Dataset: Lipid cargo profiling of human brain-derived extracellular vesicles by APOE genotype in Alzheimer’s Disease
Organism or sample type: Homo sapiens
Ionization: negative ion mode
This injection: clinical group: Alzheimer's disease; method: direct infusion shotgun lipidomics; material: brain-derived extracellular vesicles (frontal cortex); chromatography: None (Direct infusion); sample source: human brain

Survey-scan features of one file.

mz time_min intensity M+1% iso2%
565.440 3.76 1.5e6 34 30
904.620 3.76 1.3e6 60 -
902.640 3.76 1.2e6 52 -
701.513 3.76 1.0e6 35 -
862.655 3.76 9.4e5 46 23
844.645 3.76 9.2e5 52 24
671.268 3.76 8.5e5 40 27
747.519 3.76 8.1e5 - -
814.562 3.76 7.6e5 40 -
838.561 3.76 7.4e5 57 -
892.620 3.76 7.3e5 65 -
810.529 3.76 6.2e5 39 -
773.535 3.76 6.0e5 25 -
737.538 3.76 5.8e5 45 -
766.517 3.76 5.6e5 59 -
932.651 3.76 5.3e5 52 26
628.545 3.76 5.2e5 49 -
863.567 3.76 4.6e5 52 15
920.652 3.76 4.4e5 58 18
918.636 3.76 4.2e5 53 -
848.639 3.76 4.2e5 - -
603.514 3.76 4.1e5 - -
673.482 3.76 3.9e5 - -
883.536 3.76 3.8e5 57 -
750.545 3.76 3.7e5 64 19
878.604 3.76 3.3e5 43 -
806.549 3.76 3.2e5 45 73
761.518 3.76 3.2e5 58 -
657.524 3.76 3.2e5 - -
762.566 3.76 3.1e5 40 47
938.834 3.76 3.1e5 18 -
886.609 3.76 3.0e5 52 -
766.540 3.76 3.0e5 - -
858.660 3.76 2.9e5 53 -
876.625 3.76 2.9e5 44 -
763.554 3.76 2.9e5 51 -
974.833 3.76 2.8e5 - -
866.593 3.76 2.7e5 50 -
784.551 3.76 2.7e5 48 -
813.550 3.76 2.6e5 - -
861.551 3.76 2.4e5 60 -
931.520 3.76 2.4e5 46 -
821.568 3.76 2.3e5 53 -
802.561 3.76 2.2e5 50 -
800.546 3.76 2.2e5 72 -
802.525 3.76 2.0e5 41 -
914.640 3.76 1.9e5 42 -
745.504 3.76 1.9e5 28 -
909.551 3.76 1.9e5 65 -
721.504 3.76 1.9e5 42 41
933.537 3.76 1.8e5 58 -
684.608 3.76 1.7e5 - -
651.477 3.76 1.7e5 38 -
780.534 3.76 1.6e5 - -
